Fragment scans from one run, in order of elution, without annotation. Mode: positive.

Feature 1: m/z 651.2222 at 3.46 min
337.106 [100]
338.109 [32]
213.110 [16]
229.164 [16]
252.803 [15]
261.039 [14]
584.041 [14]
338.159 [13]
257.031 [13]
404.162 [13]
422.897 [13]
276.147 [12]
493.048 [12]
407.927 [12]

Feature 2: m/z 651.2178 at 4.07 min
337.108 [100]
338.110 [15]
481.228 [12]
194.052 [10]
212.052 [10]
151.172 [9]
334.230 [9]
447.837 [9]
121.084 [9]
308.091 [9]
149.065 [9]
283.151 [9]
441.002 [9]
349.165 [8]

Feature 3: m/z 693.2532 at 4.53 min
693.254 [100]
337.107 [24]
84.081 [19]
80.949 [17]
198.170 [16]
462.930 [14]
234.162 [13]
421.096 [13]
524.834 [13]
217.121 [12]
531.994 [12]
435.095 [12]
444.936 [12]
282.085 [12]

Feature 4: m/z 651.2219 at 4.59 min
337.106 [100]
481.272 [17]
338.133 [16]
395.180 [15]
296.873 [14]
431.863 [14]
496.904 [14]
141.022 [13]
243.181 [13]
365.134 [13]
506.029 [13]
556.890 [13]
380.986 [12]
383.855 [12]

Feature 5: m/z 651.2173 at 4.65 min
337.103 [100]
338.104 [32]
260.994 [17]
461.908 [15]
391.003 [14]
345.905 [14]
403.215 [14]
313.126 [13]
377.158 [13]
586.122 [13]
521.288 [13]
574.253 [13]
438.989 [12]
569.148 [12]

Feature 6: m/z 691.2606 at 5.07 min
691.261 [100]
602.226 [14]
662.245 [13]
659.227 [12]
136.081 [11]
181.080 [9]
674.253 [9]
533.187 [8]
600.245 [8]
601.240 [8]
661.227 [8]
246.946 [8]
660.236 [8]
473.169 [7]

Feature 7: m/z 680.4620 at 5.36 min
680.458 [100]
337.109 [43]
312.212 [33]
201.167 [32]
619.012 [32]
339.114 [31]
495.141 [31]
507.260 [31]
175.143 [30]
119.974 [30]
608.032 [30]
330.873 [29]
385.157 [28]
496.288 [28]

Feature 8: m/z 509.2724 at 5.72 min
509.271 [100]
195.101 [22]
405.662 [20]
307.771 [19]
314.926 [17]
164.918 [16]
114.063 [16]
181.034 [15]
258.921 [14]
237.116 [14]
245.110 [14]
426.994 [13]
333.235 [13]
210.025 [12]

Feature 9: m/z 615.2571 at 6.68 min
337.108 [100]
338.108 [17]
305.039 [14]
372.172 [14]
165.133 [12]
319.099 [10]
273.123 [10]
118.089 [9]
273.215 [9]
271.117 [9]
365.955 [9]
142.075 [9]
298.077 [9]
416.950 [9]

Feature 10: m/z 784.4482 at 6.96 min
639.399 [100]
640.404 [63]
641.406 [24]
486.314 [13]
485.300 [13]
543.134 [13]
644.042 [10]
226.957 [9]
590.814 [9]
151.013 [9]
346.951 [9]
506.293 [9]
188.109 [8]
467.276 [8]

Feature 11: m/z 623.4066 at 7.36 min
623.407 [100]
605.398 [18]
295.165 [16]
606.394 [12]
283.174 [10]
173.134 [8]
531.346 [8]
177.121 [8]
621.238 [7]
337.103 [7]
159.039 [6]
551.245 [6]
159.115 [6]
312.172 [5]

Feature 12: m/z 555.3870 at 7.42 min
555.391 [100]
164.141 [14]
143.081 [13]
275.068 [13]
224.121 [13]
323.192 [11]
552.273 [11]
391.251 [11]
311.075 [10]
546.855 [10]
178.075 [10]
321.072 [10]
553.274 [9]
434.221 [9]

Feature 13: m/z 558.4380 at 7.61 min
256.264 [100]
558.435 [47]
257.265 [25]
124.938 [16]
136.083 [13]
246.081 [13]
256.307 [12]
88.076 [12]
339.132 [10]
102.093 [10]
291.826 [10]
315.134 [10]
362.817 [10]
114.897 [9]

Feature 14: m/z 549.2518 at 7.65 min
549.250 [100]
521.250 [41]
522.265 [24]
547.242 [23]
269.036 [20]
461.190 [17]
164.940 [17]
373.215 [17]
492.157 [15]
220.099 [14]
219.059 [14]
247.084 [13]
529.218 [13]
467.492 [13]

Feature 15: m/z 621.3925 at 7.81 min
565.247 [100]
538.258 [85]
607.246 [65]
521.263 [57]
566.252 [48]
466.235 [42]
493.256 [35]
451.213 [32]
503.257 [31]
491.208 [26]
358.145 [24]
526.255 [23]
621.399 [23]
465.241 [23]

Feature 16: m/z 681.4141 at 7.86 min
681.415 [100]
603.379 [20]
527.310 [18]
589.343 [14]
679.419 [10]
622.386 [9]
147.089 [9]
663.396 [9]
679.486 [9]
348.171 [9]
619.274 [9]
604.379 [8]
189.119 [8]
449.296 [8]

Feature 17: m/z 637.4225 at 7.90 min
637.422 [100]
295.166 [20]
545.360 [16]
559.233 [12]
544.216 [12]
619.249 [8]
296.167 [7]
375.233 [7]
515.224 [7]
573.167 [6]
230.116 [6]
121.060 [6]
375.142 [6]
164.926 [6]

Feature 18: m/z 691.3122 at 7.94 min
691.315 [100]
374.119 [15]
250.161 [14]
686.849 [14]
322.199 [13]
326.919 [13]
121.104 [13]
579.380 [13]
125.034 [13]
602.345 [12]
423.228 [12]
393.125 [12]
497.374 [12]
563.033 [12]

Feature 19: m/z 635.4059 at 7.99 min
581.244 [100]
525.182 [40]
635.410 [38]
582.243 [32]
337.024 [29]
295.161 [21]
583.260 [21]
393.089 [17]
141.082 [14]
233.962 [13]
119.089 [13]
226.949 [13]
266.194 [12]
449.153 [12]

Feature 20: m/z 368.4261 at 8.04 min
368.424 [100]
144.094 [9]
309.325 [9]
190.078 [9]
213.110 [8]
267.135 [8]
351.208 [8]
180.086 [8]
101.060 [7]
366.450 [7]
205.162 [7]
355.135 [7]
171.115 [7]
366.218 [7]

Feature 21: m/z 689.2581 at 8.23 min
689.260 [100]
601.241 [45]
602.247 [40]
598.221 [19]
603.251 [16]
337.102 [15]
597.215 [15]
604.251 [14]
657.229 [14]
149.022 [13]
563.807 [13]
200.865 [13]
366.096 [13]
372.184 [13]

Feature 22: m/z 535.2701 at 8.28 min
535.269 [100]
507.279 [14]
462.235 [11]
533.259 [11]
515.244 [10]
447.219 [9]
506.224 [8]
421.226 [6]
533.398 [5]
224.890 [5]
104.011 [5]
505.332 [5]
233.108 [5]
146.021 [5]

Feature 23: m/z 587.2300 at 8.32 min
587.230 [100]
121.103 [23]
483.223 [22]
511.213 [18]
512.223 [18]
527.212 [15]
197.141 [14]
484.219 [14]
528.217 [13]
119.122 [13]
109.106 [12]
119.088 [11]
289.204 [11]
560.235 [11]

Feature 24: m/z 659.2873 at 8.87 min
659.287 [100]
629.277 [25]
542.233 [20]
628.268 [15]
510.194 [13]
155.101 [11]
238.060 [11]
189.027 [11]
178.017 [10]
481.391 [10]
547.270 [9]
372.242 [9]
311.152 [9]
291.114 [9]

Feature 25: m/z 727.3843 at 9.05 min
337.106 [100]
338.104 [23]
339.113 [14]
190.119 [12]
291.138 [11]
309.353 [11]
413.267 [10]
651.192 [9]
163.055 [9]
244.846 [9]
354.319 [9]
393.228 [9]
360.142 [9]
432.872 [9]

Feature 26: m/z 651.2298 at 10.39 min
337.106 [100]
285.155 [20]
535.338 [18]
338.109 [17]
355.126 [15]
104.011 [14]
340.176 [14]
235.109 [13]
421.336 [13]
249.072 [13]
341.163 [13]
101.064 [12]
177.818 [12]
141.034 [12]

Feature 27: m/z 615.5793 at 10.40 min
615.578 [100]
337.106 [19]
233.044 [15]
298.973 [14]
96.058 [13]
183.067 [13]
227.017 [13]
140.904 [13]
197.082 [13]
180.970 [13]
321.115 [13]
175.040 [12]
179.105 [12]
182.087 [12]

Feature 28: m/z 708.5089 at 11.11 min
607.389 [100]
663.455 [83]
551.327 [43]
495.263 [38]
664.450 [32]
608.393 [27]
552.327 [17]
270.971 [12]
665.457 [11]
457.249 [10]
496.268 [10]
282.970 [10]
513.545 [10]
304.976 [10]

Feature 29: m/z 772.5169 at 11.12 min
110.072 [100]
111.093 [38]
109.075 [27]
349.894 [15]
589.268 [15]
110.094 [14]
500.935 [14]
686.448 [14]
233.024 [13]
608.375 [13]
107.066 [13]
216.928 [13]
770.687 [13]
255.083 [13]

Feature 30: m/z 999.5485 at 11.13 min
337.103 [100]
338.111 [38]
685.427 [20]
216.924 [16]
337.164 [12]
354.999 [10]
518.735 [10]
590.755 [10]
709.125 [10]
771.482 [10]
319.283 [10]
101.925 [10]
267.872 [10]
709.019 [10]

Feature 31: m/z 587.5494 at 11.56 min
587.543 [100]
269.248 [17]
99.121 [16]
80.949 [16]
82.944 [14]
189.070 [14]
132.987 [14]
147.014 [14]
171.992 [13]
217.195 [13]
503.248 [13]
195.100 [13]
209.121 [13]
545.453 [13]

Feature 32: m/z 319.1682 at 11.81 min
319.168 [100]
213.117 [44]
214.118 [26]
238.106 [22]
215.091 [18]
222.094 [18]
261.114 [17]
99.084 [17]
281.115 [17]
237.114 [16]
262.123 [16]
167.070 [15]
212.121 [15]
232.159 [15]

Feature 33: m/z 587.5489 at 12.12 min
587.545 [100]
228.956 [23]
126.085 [19]
303.164 [19]
135.007 [19]
216.924 [19]
170.024 [18]
345.232 [18]
218.915 [18]
89.060 [17]
461.754 [17]
138.899 [17]
368.942 [17]
213.147 [17]

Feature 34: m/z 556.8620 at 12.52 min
158.966 [100]
226.951 [66]
554.376 [56]
124.087 [54]
338.113 [48]
400.746 [45]
232.899 [41]
337.109 [41]
351.049 [41]
175.041 [40]
231.031 [39]
243.117 [38]
200.860 [38]
325.154 [37]

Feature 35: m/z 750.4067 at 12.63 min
709.380 [100]
711.379 [89]
710.381 [52]
216.927 [18]
255.141 [17]
410.862 [16]
712.382 [16]
208.885 [15]
218.923 [15]
135.007 [14]
233.023 [14]
226.955 [14]
400.064 [14]
190.014 [14]

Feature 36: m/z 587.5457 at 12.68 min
587.542 [100]
256.822 [23]
226.957 [18]
460.330 [17]
148.014 [16]
191.029 [16]
397.202 [16]
208.894 [15]
180.078 [15]
101.072 [15]
269.074 [14]
162.999 [14]
368.209 [13]
283.268 [13]

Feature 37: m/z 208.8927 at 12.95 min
150.069 [100]
148.089 [40]
151.072 [30]
124.088 [27]
168.076 [26]
176.147 [22]
80.950 [19]
109.078 [19]
150.104 [18]
107.062 [18]
128.071 [17]
166.095 [16]
138.106 [15]
109.050 [14]

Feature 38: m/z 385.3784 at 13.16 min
324.327 [100]
325.330 [45]
324.363 [20]
317.092 [17]
165.111 [15]
172.167 [15]
303.122 [15]
277.126 [14]
284.135 [13]
288.012 [13]
344.420 [13]
150.070 [13]
162.089 [13]
285.178 [13]

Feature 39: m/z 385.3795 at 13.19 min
324.327 [100]
325.329 [24]
264.102 [12]
257.183 [11]
268.332 [11]
216.132 [10]
175.106 [10]
284.162 [10]
326.327 [10]
310.153 [10]
327.084 [9]
189.136 [9]
192.094 [9]
249.260 [9]

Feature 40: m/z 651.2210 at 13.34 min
337.104 [100]
338.104 [31]
112.053 [19]
150.002 [19]
198.865 [17]
91.957 [17]
572.907 [16]
422.015 [16]
397.980 [14]
442.922 [14]
563.789 [14]
282.844 [13]
648.273 [13]
283.905 [13]

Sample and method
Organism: Porites
Mass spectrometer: maXis
Study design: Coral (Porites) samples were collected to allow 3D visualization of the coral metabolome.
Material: coral tissue
Study: 3D Coral Metabolomics
